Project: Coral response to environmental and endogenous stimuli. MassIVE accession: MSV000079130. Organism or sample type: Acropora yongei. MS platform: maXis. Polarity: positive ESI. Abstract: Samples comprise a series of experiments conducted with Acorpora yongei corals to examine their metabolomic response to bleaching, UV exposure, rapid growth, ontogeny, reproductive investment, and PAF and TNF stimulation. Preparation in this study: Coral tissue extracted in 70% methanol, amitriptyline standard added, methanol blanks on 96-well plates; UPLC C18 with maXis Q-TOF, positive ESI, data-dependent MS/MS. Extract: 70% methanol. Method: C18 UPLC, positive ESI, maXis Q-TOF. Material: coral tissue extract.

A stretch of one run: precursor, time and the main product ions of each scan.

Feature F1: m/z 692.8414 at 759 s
m/z (Th):
502.8930; 494.8590; 488.8829; 454.8363; 429.4507; 420.8836; 409.1701; 378.8918; 371.1647; 362.9337; 361.2101; 361.0929; 352.9078; 350.9396; 336.9203; 294.9300; 291.1589; 285.9588; 285.9058; 284.9186; 281.9522; 277.2601; 270.9702; 268.9527; 268.9266; 265.9552; 243.9425; 226.9500; 217.0777; 216.9220; 212.9718; 200.9483; 190.9207; 158.9645; 140.9554; 139.0786
norm. int.:
15; 12; 11; 12; 17; 13; 12; 11; 13; 11; 18; 13; 21; 11; 15; 10; 13; 14; 15; 16; 10; 12; 16; 11; 12; 10; 15; 100; 15; 35; 14; 46; 11; 16; 11; 13

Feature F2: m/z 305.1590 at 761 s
m/z (Th):
305.1607; 190.1537; 190.0110; 137.1133; 91.0532
norm. int.:
100; 16; 16; 16; 17

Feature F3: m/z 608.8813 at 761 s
m/z (Th):
606.4060; 576.8811; 531.4290; 474.4447; 472.9590; 470.3442; 414.9434; 384.8852; 379.9156; 362.9940; 361.2217; 338.9607; 337.9429; 336.9280; 312.9525; 270.9878; 268.9432; 265.9632; 252.1317; 249.0695; 232.0552; 226.9474; 211.0384; 209.0742; 202.9586; 200.9522; 200.8801; 198.9582; 197.9747; 194.1260; 172.1173; 158.9643; 150.1273; 134.9997; 129.9882; 123.0810
norm. int.:
7; 6; 5; 5; 8; 6; 5; 5; 5; 6; 7; 5; 8; 19; 6; 9; 8; 7; 6; 8; 6; 15; 7; 6; 5; 100; 6; 8; 7; 7; 5; 7; 8; 8; 14; 9

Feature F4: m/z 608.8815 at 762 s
m/z (Th):
607.3629; 600.7451; 571.4304; 563.3433; 541.5097; 430.9070; 427.9313; 407.1929; 404.9095; 350.2511; 347.1925; 338.9358; 336.9247; 335.2309; 322.1631; 280.8945; 271.9808; 270.9721; 268.9319; 265.9591; 242.9246; 241.1104; 237.1068; 228.9549; 226.9535; 218.9147; 201.9509; 200.9524; 181.0814; 180.9948; 172.0087; 158.9617; 107.9673; 56.0524
norm. int.:
6; 5; 4; 7; 6; 8; 8; 5; 7; 6; 8; 4; 14; 6; 5; 7; 4; 14; 13; 10; 6; 8; 6; 8; 25; 7; 8; 100; 10; 6; 9; 8; 10; 8

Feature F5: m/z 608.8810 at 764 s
m/z (Th):
606.4174; 606.0793; 556.7881; 477.1805; 469.3357; 461.3208; 434.2870; 421.2803; 389.1577; 371.9333; 362.9236; 336.9309; 297.2360; 281.1785; 274.1912; 268.9464; 267.0055; 265.9639; 249.1556; 242.9281; 239.1032; 230.0630; 226.9536; 204.2265; 201.9671; 201.9586; 201.9514; 200.9515; 198.9764; 197.9783; 192.9424; 158.9701; 135.0060; 122.0952
norm. int.:
4; 8; 4; 5; 4; 6; 9; 6; 7; 6; 5; 5; 5; 5; 6; 7; 5; 6; 5; 5; 5; 4; 17; 5; 7; 4; 5; 100; 7; 5; 5; 7; 5; 6

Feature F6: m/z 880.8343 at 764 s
m/z (Th):
880.8277; 845.7920; 815.1450; 812.5618; 775.8068; 770.8295; 748.8179; 744.8619; 679.8975; 678.9430; 676.8859; 676.8445; 608.8770; 605.9122; 542.9146; 540.8846; 540.8484; 533.0458; 489.9149; 474.9269; 472.8994; 430.9104; 406.9485; 404.8996; 393.2947; 362.9231; 336.9168; 294.9429; 270.9843; 228.9535; 227.9608; 226.9498; 217.1009; 216.9143; 200.9520; 158.9651
norm. int.:
15; 12; 14; 12; 12; 16; 13; 13; 21; 15; 18; 14; 15; 13; 12; 31; 15; 16; 21; 12; 26; 29; 12; 18; 21; 18; 14; 17; 15; 20; 15; 100; 30; 18; 18; 30

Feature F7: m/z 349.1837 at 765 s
m/z (Th):
349.1834; 332.2023; 293.1256; 289.1730; 219.1207; 216.0472; 191.0916; 181.0831; 123.0402
norm. int.:
100; 9; 12; 8; 17; 10; 13; 11; 12

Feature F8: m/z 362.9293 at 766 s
m/z (Th):
361.1743; 324.3610; 305.1977; 289.1367; 288.2204; 249.1592; 243.0495; 242.0545; 240.0580; 232.0633; 230.0614; 227.9582; 226.9527; 193.9558; 190.1142; 185.1122; 180.1481; 179.1393; 167.1424; 160.0562; 159.9606; 158.9638; 135.0788; 133.0969; 123.0826; 90.9746; 81.9924
norm. int.:
9; 13; 13; 9; 12; 13; 11; 5; 8; 26; 23; 16; 12; 15; 10; 15; 11; 7; 14; 9; 5; 100; 10; 15; 13; 25; 14

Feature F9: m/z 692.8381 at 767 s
m/z (Th):
691.1550; 690.6252; 690.1964; 689.1929; 621.5025; 609.3281; 475.0448; 437.2082; 430.9108; 420.8986; 391.2104; 385.2697; 362.9262; 354.8986; 353.9262; 352.8985; 346.9711; 336.9284; 335.2209; 326.9000; 323.1471; 294.9402; 286.0184; 284.9073; 269.9505; 266.9767; 265.9599; 226.9514; 218.9189; 217.9283; 216.9245; 200.9541; 158.9665; 150.1289; 149.0239; 147.9956
norm. int.:
26; 25; 17; 15; 18; 16; 15; 16; 16; 15; 14; 20; 20; 14; 15; 25; 18; 29; 18; 18; 16; 14; 17; 28; 15; 16; 14; 100; 42; 17; 46; 42; 29; 18; 17; 20

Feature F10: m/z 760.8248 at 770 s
m/z (Th):
760.8275; 693.6108; 659.5826; 624.9020; 608.8823; 540.8787; 514.8937; 489.8947; 478.9358; 454.8703; 430.9096; 421.9051; 420.8921; 410.8495; 404.9110; 400.8865; 389.2376; 367.0496; 366.9048; 362.9285; 352.8943; 311.1373; 294.9333; 284.8825; 281.9342; 242.9320; 238.1172; 234.9006; 226.9539; 218.9227; 216.9238; 200.9530; 193.1145; 158.9622; 135.0004; 107.9658
norm. int.:
15; 14; 16; 18; 13; 16; 13; 15; 19; 14; 25; 12; 15; 14; 13; 14; 16; 18; 12; 20; 39; 15; 15; 13; 19; 13; 13; 13; 100; 25; 58; 53; 14; 27; 13; 14

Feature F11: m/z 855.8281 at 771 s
m/z (Th):
853.7684; 760.9099; 760.8056; 702.8767; 650.8726; 620.5219; 608.8888; 583.8721; 582.9060; 582.8766; 515.8940; 514.8953; 447.9031; 446.9795; 446.9067; 431.9137; 430.9188; 427.8964; 394.8819; 380.9195; 379.9140; 378.9156; 362.9286; 311.9352; 310.9302; 294.9837; 293.1988; 287.0936; 268.1622; 265.9583; 265.7755; 226.9513; 200.9499; 193.1643; 176.0843; 158.9638
norm. int.:
18; 23; 18; 23; 21; 20; 29; 41; 26; 25; 38; 33; 100; 18; 17; 18; 45; 18; 18; 17; 27; 19; 71; 33; 18; 30; 20; 21; 19; 27; 19; 74; 28; 22; 17; 18

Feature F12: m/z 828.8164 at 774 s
m/z (Th):
806.7795; 682.8217; 634.8987; 628.3217; 574.1694; 566.8965; 559.8630; 557.8799; 556.8641; 540.8818; 518.9830; 488.8722; 484.9891; 431.9218; 430.9116; 422.8744; 421.9543; 420.8840; 408.9097; 404.9124; 378.2038; 366.9032; 362.9263; 354.9019; 352.8947; 340.0104; 308.1837; 294.9476; 286.9036; 243.9427; 226.9483; 218.9209; 216.9208; 200.9534; 164.1479; 158.9609
norm. int.:
15; 14; 12; 13; 19; 14; 14; 16; 21; 13; 12; 37; 13; 13; 20; 39; 14; 34; 15; 14; 19; 16; 51; 33; 58; 14; 14; 25; 13; 14; 100; 12; 15; 24; 18; 14

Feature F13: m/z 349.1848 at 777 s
m/z (Th):
349.1855; 303.1358; 301.1675; 242.0500; 232.0507; 230.0542; 226.9556; 218.0416; 164.9344; 134.0928; 129.9881; 91.0507
norm. int.:
100; 11; 8; 17; 7; 8; 11; 16; 10; 12; 9; 12

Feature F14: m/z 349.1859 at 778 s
m/z (Th):
349.1815; 347.1603; 336.1436; 323.1651; 315.1410; 242.0578; 235.2176; 233.0616; 230.0544; 228.0427; 226.0453; 216.0393; 198.0683; 151.1304; 123.0782
norm. int.:
100; 11; 13; 11; 11; 11; 9; 17; 10; 9; 11; 14; 11; 12; 10

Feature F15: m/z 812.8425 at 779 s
m/z (Th):
809.5257; 786.7502; 745.8544; 744.8511; 710.8122; 676.8766; 634.8928; 608.9139; 608.8700; 566.8871; 547.0831; 544.0060; 541.8173; 540.8862; 498.9121; 476.1561; 472.8946; 447.9092; 430.9195; 422.2295; 408.3959; 404.9147; 401.9346; 394.8759; 362.9265; 352.9054; 336.9245; 334.9807; 310.9122; 270.9816; 228.9570; 226.9481; 200.9511; 158.9629; 151.1339; 150.1272
norm. int.:
12; 9; 8; 13; 9; 9; 12; 12; 30; 23; 8; 8; 8; 29; 20; 10; 39; 9; 9; 8; 8; 22; 8; 12; 19; 11; 17; 8; 10; 11; 10; 29; 9; 14; 20; 100

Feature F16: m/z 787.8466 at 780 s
m/z (Th):
785.5574; 732.5076; 608.8820; 585.8281; 572.8804; 527.4387; 514.8986; 513.7441; 447.9073; 446.8991; 431.9527; 430.9170; 404.9492; 404.9188; 401.1058; 380.9662; 380.9040; 379.9200; 378.9197; 362.9328; 321.2652; 314.9613; 311.9321; 310.9249; 294.9409; 276.9408; 265.9637; 256.9601; 243.9399; 227.9767; 227.9407; 226.9504; 200.9866; 175.9603; 158.9618; 135.0744
norm. int.:
13; 10; 11; 11; 10; 11; 19; 12; 25; 20; 11; 12; 15; 14; 10; 15; 12; 36; 20; 23; 11; 10; 16; 19; 11; 13; 12; 13; 29; 12; 11; 100; 14; 14; 10; 12

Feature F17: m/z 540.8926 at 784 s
m/z (Th):
538.4045; 493.5708; 426.1570; 362.9250; 336.9333; 291.2332; 263.7201; 255.0822; 252.8653; 243.9359; 226.9500; 216.9308; 205.0424; 201.9480; 200.9498; 181.0824; 158.9564; 135.0023; 132.9605; 129.9858; 90.9761
norm. int.:
10; 10; 9; 10; 6; 10; 6; 11; 10; 14; 25; 7; 14; 11; 100; 14; 21; 12; 7; 11; 11

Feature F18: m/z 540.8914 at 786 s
m/z (Th):
539.3445; 539.2357; 537.5989; 515.3124; 508.7781; 499.5685; 481.3143; 472.2498; 430.9047; 407.1929; 378.9044; 371.1081; 339.1703; 338.1449; 336.9247; 326.8954; 310.9215; 308.8897; 307.1538; 273.1077; 249.1427; 248.8915; 242.9464; 226.9496; 209.1156; 208.8969; 201.9542; 201.2226; 200.9498; 200.8615; 174.9497; 158.9637; 140.9581; 135.0014
norm. int.:
6; 9; 6; 7; 8; 7; 7; 6; 5; 10; 5; 6; 4; 6; 13; 9; 13; 9; 6; 7; 7; 8; 9; 18; 9; 7; 9; 7; 100; 11; 9; 9; 7; 16

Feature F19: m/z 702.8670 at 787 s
m/z (Th):
430.9146; 363.9246; 362.9272; 294.9405; 227.9551; 226.9512; 158.9633
norm. int.:
11; 4; 37; 14; 4; 100; 18

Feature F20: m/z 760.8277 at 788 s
m/z (Th):
728.8535; 702.8702; 696.8525; 614.8229; 610.8569; 608.8605; 540.8919; 509.9341; 504.8908; 502.8939; 473.9050; 430.9073; 422.8831; 421.9218; 420.8861; 404.9106; 393.3019; 362.9243; 355.9250; 354.8952; 352.8982; 352.0721; 337.9374; 336.9248; 298.9648; 295.9468; 294.9386; 286.8807; 284.9210; 228.9527; 227.9553; 226.9511; 216.9249; 200.9508; 184.0686; 158.9637
norm. int.:
8; 13; 9; 7; 8; 14; 24; 8; 8; 8; 8; 12; 14; 8; 16; 29; 13; 24; 10; 16; 56; 8; 8; 27; 7; 15; 29; 8; 9; 10; 8; 100; 17; 27; 9; 26

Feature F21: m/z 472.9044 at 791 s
m/z (Th):
471.2588; 469.5107; 435.3519; 379.8027; 376.1967; 344.1392; 310.9244; 270.8883; 266.8159; 246.9343; 242.9427; 238.9361; 226.9473; 200.9823; 200.9509; 200.0664; 185.0652; 174.9535; 158.9652; 132.9814; 132.9608; 106.9644; 90.9725
norm. int.:
15; 12; 18; 17; 14; 17; 24; 23; 11; 23; 14; 10; 26; 16; 100; 21; 17; 14; 52; 26; 31; 18; 22

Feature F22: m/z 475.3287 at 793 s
m/z (Th):
473.2404; 473.1581; 454.8456; 430.2065; 429.1505; 396.8144; 392.8836; 386.8285; 385.0964; 381.8851; 362.8883; 336.9893; 329.1660; 324.8475; 312.9179; 304.8907; 282.9126; 282.8657; 274.9095; 262.9298; 242.9214; 242.8780; 239.0535; 227.9514; 226.9489; 224.9118; 220.9362; 201.9515; 200.9484; 200.8867; 197.8883; 196.9656; 188.9190; 180.1016; 158.9623; 135.0022
norm. int.:
47; 45; 40; 51; 42; 45; 42; 48; 53; 46; 53; 55; 49; 41; 52; 53; 42; 36; 36; 46; 53; 35; 54; 47; 100; 53; 86; 65; 44; 56; 55; 37; 57; 44; 63; 54

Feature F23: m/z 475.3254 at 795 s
m/z (Th):
475.3256; 473.3406; 469.1156; 392.8842; 382.8586; 375.8004; 340.8623; 336.7998; 324.9304; 305.8266; 292.9352; 282.8494; 275.9238; 266.9046; 261.0522; 258.9631; 228.8781; 226.9402; 220.9276; 214.9257; 209.1100; 206.9200; 204.9522; 200.9547; 194.9350; 158.9751; 104.9632
norm. int.:
100; 6; 5; 7; 6; 6; 6; 10; 14; 5; 12; 8; 10; 7; 12; 12; 12; 14; 12; 12; 4; 10; 8; 12; 9; 10; 12

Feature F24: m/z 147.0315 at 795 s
m/z (Th):
135.8243; 135.1047; 134.0966; 133.0852; 132.0815; 131.9649; 131.0543; 124.0151; 123.9627; 122.9698; 121.9633; 120.0814; 108.0750; 106.0221; 106.0029; 105.0571; 104.0458; 104.0092; 103.0494; 94.0623
norm. int.:
5; 100; 51; 11; 12; 13; 13; 31; 17; 7; 10; 24; 10; 12; 16; 13; 15; 16; 12; 12

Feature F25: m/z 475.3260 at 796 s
m/z (Th):
475.3250; 473.3249; 459.2884; 442.2696; 421.2763; 418.7883; 398.8595; 389.9394; 385.8708; 370.1891; 356.0896; 352.8822; 351.1199; 348.1021; 341.8994; 340.8809; 324.9019; 320.9109; 318.9176; 318.8714; 313.8451; 310.8835; 290.9156; 289.8677; 281.9131; 279.1665; 274.9134; 266.2029; 262.9303; 232.9230; 206.9286; 200.9435; 186.9169; 180.9308; 127.0730
norm. int.:
100; 10; 13; 12; 10; 12; 13; 5; 15; 20; 16; 7; 12; 9; 12; 7; 15; 12; 10; 8; 18; 12; 10; 11; 17; 10; 5; 12; 18; 18; 14; 12; 15; 16; 11

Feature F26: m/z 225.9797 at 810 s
m/z (Th):
224.1161; 210.0926; 204.9524; 202.9586; 194.0941; 182.9064; 178.9767; 178.9074; 177.9849; 176.9775; 164.9445; 163.9339; 160.9233; 159.9754; 156.9841; 151.0396; 147.0961; 142.9739; 141.9691; 140.9584; 139.9889; 138.9712; 128.9622; 126.9631; 122.9477; 122.1216; 118.9622; 118.9383; 117.9377; 116.9736; 114.0923; 111.9806; 101.9495; 100.9310; 99.9657; 96.9332
norm. int.:
21; 15; 17; 18; 13; 14; 15; 16; 15; 16; 18; 15; 16; 14; 10; 15; 15; 14; 21; 16; 20; 20; 16; 15; 15; 19; 15; 12; 13; 11; 16; 12; 100; 19; 16; 15

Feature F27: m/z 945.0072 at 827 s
m/z (Th):
944.9991; 931.4373; 876.6800; 836.7177; 834.7559; 812.0226; 801.9200; 800.6920; 798.2498; 796.8616; 791.6624; 767.8118; 758.7125; 748.4037; 733.7599; 728.8195; 706.6724; 691.2200; 645.7258; 635.8168; 225.8234; 162.0511
norm. int.:
100; 18; 28; 26; 30; 22; 12; 18; 28; 16; 39; 18; 36; 12; 41; 25; 22; 30; 40; 26; 24; 36
